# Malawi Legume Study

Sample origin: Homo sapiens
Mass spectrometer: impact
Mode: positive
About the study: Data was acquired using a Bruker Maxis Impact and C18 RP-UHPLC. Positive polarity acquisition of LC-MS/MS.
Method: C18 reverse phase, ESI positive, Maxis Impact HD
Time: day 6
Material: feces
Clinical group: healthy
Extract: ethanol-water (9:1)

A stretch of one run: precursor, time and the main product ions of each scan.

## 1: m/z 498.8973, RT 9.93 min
[226.9523:100];
[90.9774:33];
[158.9672:33];
[362.9274:21];
[497.2773:19];
[338.2083:9];
[329.0045:8];
[257.9071:8];
[457.2915:7];
[238.9745:7];
[371.8830:7];
[457.3124:7];
[237.9867:7];
[429.0365:7]

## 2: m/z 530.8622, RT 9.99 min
[226.9523:100];
[158.9643:32];
[90.9774:18];
[362.9258:13];
[294.9201:9];
[465.2317:7];
[254.9904:7];
[436.9469:7];
[329.2296:6];
[529.3552:6];
[226.9057:6];
[120.9861:5];
[148.0159:5];
[529.2523:5]

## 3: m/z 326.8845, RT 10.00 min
[90.9761:100];
[158.9651:69];
[87.9761:7];
[191.0192:7];
[127.1016:6];
[210.8819:5];
[266.1145:5];
[268.2924:5];
[184.9815:4];
[190.0136:4];
[191.0734:4];
[311.0240:4];
[233.9089:3];
[173.9716:3]

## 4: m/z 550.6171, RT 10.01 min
[298.3484:100];
[264.2680:70];
[299.3515:28];
[534.5131:23];
[216.9250:20];
[548.5206:17];
[226.9529:16];
[410.8937:15];
[548.5703:15];
[414.8504:15];
[296.2677:14];
[360.1150:14];
[266.7704:13];
[497.2380:13]

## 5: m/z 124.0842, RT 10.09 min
[124.0874:100];
[83.0610:2]

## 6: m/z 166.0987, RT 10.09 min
[166.0978:100];
[124.0869:91];
[125.0867:14];
[125.0661:9];
[84.0436:7];
[148.0808:5];
[121.0741:5];
[123.0848:5];
[107.0598:5];
[149.0822:4]

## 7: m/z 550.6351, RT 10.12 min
[550.6298:100];
[298.3465:12];
[226.9503:3];
[299.3557:3];
[481.2113:2];
[90.9765:2];
[216.9227:1];
[485.2441:1];
[185.7830:1];
[530.8395:1];
[482.9612:1];
[210.8422:1];
[434.0057:1];
[547.6751:1]

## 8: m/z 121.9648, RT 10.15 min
[121.9659:100];
[104.0428:7]

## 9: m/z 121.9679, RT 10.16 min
[121.9658:100];
[107.0721:9]

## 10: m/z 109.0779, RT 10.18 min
[109.0791:100];
[102.9143:8]

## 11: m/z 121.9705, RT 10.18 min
[121.9662:100];
[122.0992:22];
[122.0670:6]

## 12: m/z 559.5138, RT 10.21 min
[559.5158:100];
[226.9565:18];
[158.9626:12];
[90.9761:9];
[322.9724:7];
[390.9475:7];
[519.0062:5];
[200.9533:5];
[490.9564:5];
[492.9696:5];
[216.9259:4];
[556.2670:4];
[354.9694:4];
[250.9515:4]

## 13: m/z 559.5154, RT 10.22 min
[559.5150:100];
[226.9503:14];
[158.9623:6];
[90.9782:4];
[557.5021:4];
[422.9919:4];
[216.9237:3];
[557.3986:3];
[351.2758:2];
[359.0556:2];
[391.8973:2];
[222.2223:2];
[405.2643:2];
[406.3936:2]

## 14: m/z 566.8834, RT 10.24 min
[226.9522:100];
[430.9146:40];
[362.9299:38];
[158.9620:20];
[294.9368:15];
[310.3218:10];
[416.9263:10];
[564.6008:9];
[90.9749:9];
[565.2549:9];
[528.9660:8];
[564.3812:7];
[296.9403:7];
[148.0109:7]

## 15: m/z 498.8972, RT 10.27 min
[226.9535:100];
[158.9672:43];
[90.9779:29];
[294.9346:11];
[362.9261:8];
[497.2708:8];
[433.0360:7];
[365.1389:7];
[361.0032:6];
[87.0435:6];
[252.8789:6];
[278.0974:6];
[107.9632:5];
[227.9531:5]

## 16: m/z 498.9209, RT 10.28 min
[226.9543:100];
[158.9665:51];
[90.9767:42];
[362.9255:15];
[296.9001:10];
[496.3329:10];
[226.0365:9];
[176.9756:8];
[439.0211:8];
[298.9764:7];
[87.9802:7];
[195.9748:7];
[197.1705:7];
[250.1121:7]

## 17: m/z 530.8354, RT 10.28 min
[226.9535:100];
[90.9777:37];
[158.9653:35];
[368.9532:16];
[294.9433:11];
[120.9853:9];
[211.0671:8];
[283.2526:7];
[326.8689:7];
[253.9330:7];
[227.9521:7];
[226.9110:6];
[327.2053:6];
[190.9015:6]

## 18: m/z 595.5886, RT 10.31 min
[226.9516:100];
[362.9240:24];
[158.9613:21];
[368.9562:18];
[504.9262:18];
[386.9566:15];
[245.1277:11];
[525.0668:11];
[247.1280:10];
[255.0546:10];
[243.9399:10];
[525.0182:10];
[298.1378:9];
[430.9472:9]

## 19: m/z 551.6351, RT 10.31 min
[551.6335:100];
[298.3471:26];
[486.9917:3];
[339.3246:3];
[222.9675:3];
[296.3303:3];
[536.5744:3];
[548.6433:3];
[209.0848:2];
[233.0327:2];
[226.9556:2];
[493.4152:2];
[368.9532:2];
[513.2765:2]

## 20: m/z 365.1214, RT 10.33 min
[158.9653:100];
[90.9772:79];
[226.9529:79];
[291.1648:12];
[227.9549:10];
[160.9679:10];
[216.9213:9];
[123.0425:9];
[230.9872:8];
[129.9921:7];
[303.1436:7];
[227.0224:7];
[237.1078:6];
[189.1602:6]

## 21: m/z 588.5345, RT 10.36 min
[588.5416:100];
[226.9504:14];
[331.9515:9];
[572.9077:9];
[521.0472:8];
[249.9048:7];
[423.2668:7];
[302.1895:7];
[305.2255:7];
[455.0868:7];
[474.9868:6];
[523.0187:6];
[585.3979:6];
[585.5391:6]

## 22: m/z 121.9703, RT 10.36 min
[121.9670:100];
[83.0606:10];
[90.9403:9]

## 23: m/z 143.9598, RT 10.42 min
[121.9663:100];
[131.9612:13];
[122.9699:4];
[116.9751:3];
[85.0405:3]

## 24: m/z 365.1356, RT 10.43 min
[226.9528:100];
[90.9760:77];
[158.9640:72];
[365.1378:69];
[227.9532:19];
[363.1740:11];
[363.2523:10];
[233.0243:10];
[184.8948:9];
[298.9658:9];
[87.9760:8];
[118.1530:8];
[222.9409:8];
[363.1410:7]

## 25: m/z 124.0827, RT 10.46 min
[83.0594:100];
[107.0833:57]

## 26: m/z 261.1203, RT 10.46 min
[90.9778:100];
[121.0696:36];
[163.0869:34];
[150.0124:33];
[175.1229:33];
[238.8906:29];
[134.9948:28];
[126.0307:27];
[233.1520:27];
[124.9658:26];
[192.0002:26];
[251.8853:22];
[211.8906:19];
[218.1468:19]

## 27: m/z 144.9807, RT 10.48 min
[121.9670:100];
[144.9831:24];
[131.9626:11];
[123.9647:4];
[85.0409:2]

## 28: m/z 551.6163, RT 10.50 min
[298.3490:100];
[216.9249:19];
[226.9532:15];
[511.0037:11];
[462.4636:11];
[414.2287:10];
[283.9085:10];
[296.3317:9];
[87.9771:9];
[546.6855:9];
[504.9276:9];
[549.9871:9];
[235.0024:8];
[446.1646:8]

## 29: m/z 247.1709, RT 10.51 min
[124.0866:100];
[190.1208:15];
[178.0085:12];
[165.0705:11];
[125.0918:11];
[165.1137:10];
[204.1586:10];
[208.0283:9];
[148.0898:9];
[171.0972:8];
[107.0870:6];
[217.0270:6];
[190.0679:6];
[201.1422:6]
